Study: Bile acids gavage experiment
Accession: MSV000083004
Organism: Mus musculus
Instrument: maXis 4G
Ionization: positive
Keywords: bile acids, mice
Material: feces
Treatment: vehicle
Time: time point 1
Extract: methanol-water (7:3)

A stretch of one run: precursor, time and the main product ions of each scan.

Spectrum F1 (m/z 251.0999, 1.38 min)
strong (>30%): 234.9512
medium (5-30%): 198.9345 175.0315 170.9614 235.9534 174.9951 248.9352 119.0629 132.9843 188.9779

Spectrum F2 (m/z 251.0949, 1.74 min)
strong (>30%): 234.9511 198.9328
medium (5-30%): 216.9356 145.0208 180.9202 181.0361 115.0590 152.0171 166.0167 174.9861

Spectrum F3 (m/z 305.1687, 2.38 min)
strong (>30%): 100.0807
medium (5-30%): 84.0842 263.9015 101.0821 146.0847 135.0964 82.0714 227.8832 119.0523 265.9005

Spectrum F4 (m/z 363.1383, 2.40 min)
strong (>30%): 304.0927 278.1130
medium (5-30%): 260.1042 150.0549 86.0400 232.1078 120.0495 176.0718 146.0637 132.0880

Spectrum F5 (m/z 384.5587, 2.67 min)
strong (>30%): 136.0653
medium (5-30%): 336.9839 257.0092 379.0473 97.0334 243.0956 120.0883 346.0945 251.1008 156.0775

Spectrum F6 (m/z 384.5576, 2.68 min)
strong (>30%): 136.0645
medium (5-30%): 257.0113 120.0848 379.0414 127.1298 213.1235 129.1093 336.9799 130.0922 156.0802

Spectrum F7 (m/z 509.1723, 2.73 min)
strong (>30%): 170.0632 214.0853 210.0912
medium (5-30%): 331.1337 269.0867 256.0931 184.0726 194.1059 238.0897 215.0827

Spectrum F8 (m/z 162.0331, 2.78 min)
strong (>30%): 116.0535 144.0466 134.0620
medium (5-30%): 89.0439 117.0560 104.0541 143.0398 146.0633 106.0677 145.0520

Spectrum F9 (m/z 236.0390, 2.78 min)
strong (>30%): 162.0571
medium (5-30%): 146.0612 144.0478 163.0613 164.0710 202.0206 137.1108 184.0077 228.0158 220.0226

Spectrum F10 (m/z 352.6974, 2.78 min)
strong (>30%): 162.0576 208.0616 282.0282
medium (5-30%): 300.0407 259.1400 86.1014 256.0477 159.1096 175.1189 263.1423

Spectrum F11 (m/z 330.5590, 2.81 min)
strong (>30%): 162.0567 282.0276
medium (5-30%): 208.0598 300.0381 256.0487 163.0594 254.0333 238.0380 246.0071 264.0176

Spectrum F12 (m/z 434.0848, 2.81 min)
strong (>30%): 230.0424 208.0608 162.0570 282.0290
medium (5-30%): 209.0654 300.0370 163.0424 163.0618 264.0181 327.0865

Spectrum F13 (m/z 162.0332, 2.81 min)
strong (>30%): 116.0544 144.0470 134.0628 89.0430
medium (5-30%): 146.0636 117.0554 133.0544 143.0414 107.0530 145.0502

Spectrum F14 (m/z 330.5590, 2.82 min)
strong (>30%): 162.0567 282.0272
medium (5-30%): 208.0635 246.0068 256.0479 264.0175 238.0382 300.0342 163.0585 210.0420

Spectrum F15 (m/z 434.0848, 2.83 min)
strong (>30%): 230.0421 162.0572
medium (5-30%): 208.0614 282.0284 190.0500 163.0607 300.0395
weak (<5%): 283.0334

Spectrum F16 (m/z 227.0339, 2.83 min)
strong (>30%): 162.0570
medium (5-30%): 220.0259 144.0460 134.0627 210.0402 202.0152 116.0544 163.0595 174.9872 200.0035

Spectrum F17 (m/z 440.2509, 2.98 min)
strong (>30%): 352.1534 369.1792 423.2234 246.1104 253.0849 440.2519
medium (5-30%): 353.1548 147.0461 204.1285 129.1440

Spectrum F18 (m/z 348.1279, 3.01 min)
strong (>30%): 132.0478 348.1276 244.1053
medium (5-30%): 330.1141 105.0614 216.1116 110.0757 176.0737 91.0571 313.0929

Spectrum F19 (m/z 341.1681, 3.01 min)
strong (>30%): 108.0487 138.0571 166.0486 122.0643 251.1399
medium (5-30%): 109.0538 297.1470 120.0489 126.0575 132.0474

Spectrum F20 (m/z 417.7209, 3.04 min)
strong (>30%): 317.1524 159.0593 130.0895
medium (5-30%): 261.1263 318.1595 319.1486 207.1140 235.1074 262.1336 142.0891

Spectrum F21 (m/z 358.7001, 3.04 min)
strong (>30%): 244.1637 217.1339 245.1255 139.0788 216.1211
medium (5-30%): 147.1164 355.1949 157.0864 218.1354 129.1043

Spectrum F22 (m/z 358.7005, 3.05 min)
strong (>30%): 244.1656 217.1345 147.1173 245.1301 139.0782
medium (5-30%): 355.1974 129.1046 120.0859 226.1553 249.1223

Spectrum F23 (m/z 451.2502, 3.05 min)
strong (>30%): 157.1354 185.1296 276.1539 240.0965 329.1438
medium (5-30%): 258.1440 311.1318 215.1359 86.1012 437.2079

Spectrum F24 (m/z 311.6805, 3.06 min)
strong (>30%): 120.0832 211.1073 147.1165 309.1660 101.0645
medium (5-30%): 264.1666 310.1334 129.1050 110.0741 292.1275

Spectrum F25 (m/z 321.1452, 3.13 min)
strong (>30%): 162.0572
medium (5-30%): 146.0616 149.0778 238.0384 102.0433 120.0517 116.0530 144.0460 103.0266 132.0495

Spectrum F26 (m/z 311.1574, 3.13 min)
strong (>30%): 136.0415
medium (5-30%): 96.0481 146.0596 81.0402 162.0549 130.0702 238.0411 128.0520 173.0941 258.1435

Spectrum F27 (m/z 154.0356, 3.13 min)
strong (>30%): 128.0527 146.0611 129.0487
medium (5-30%): 130.0704 145.0586 144.0484 131.9766 102.0468 89.0424 119.0563

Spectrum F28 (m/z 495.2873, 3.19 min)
strong (>30%): 495.2936
medium (5-30%): 466.2672 228.1335 183.1156 452.2503 493.2758 215.1378 86.1023 129.1048 147.1158

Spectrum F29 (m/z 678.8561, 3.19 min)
strong (>30%): 215.1400 571.7922 187.1472
medium (5-30%): 227.1035 572.2915 355.1596 192.0661 589.3293 483.2217 262.1486

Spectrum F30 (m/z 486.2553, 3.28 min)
strong (>30%): 206.1166
medium (5-30%): 205.1334 277.1887 207.1224 442.2755 136.0810 116.0775 276.2043 149.0638 294.2194
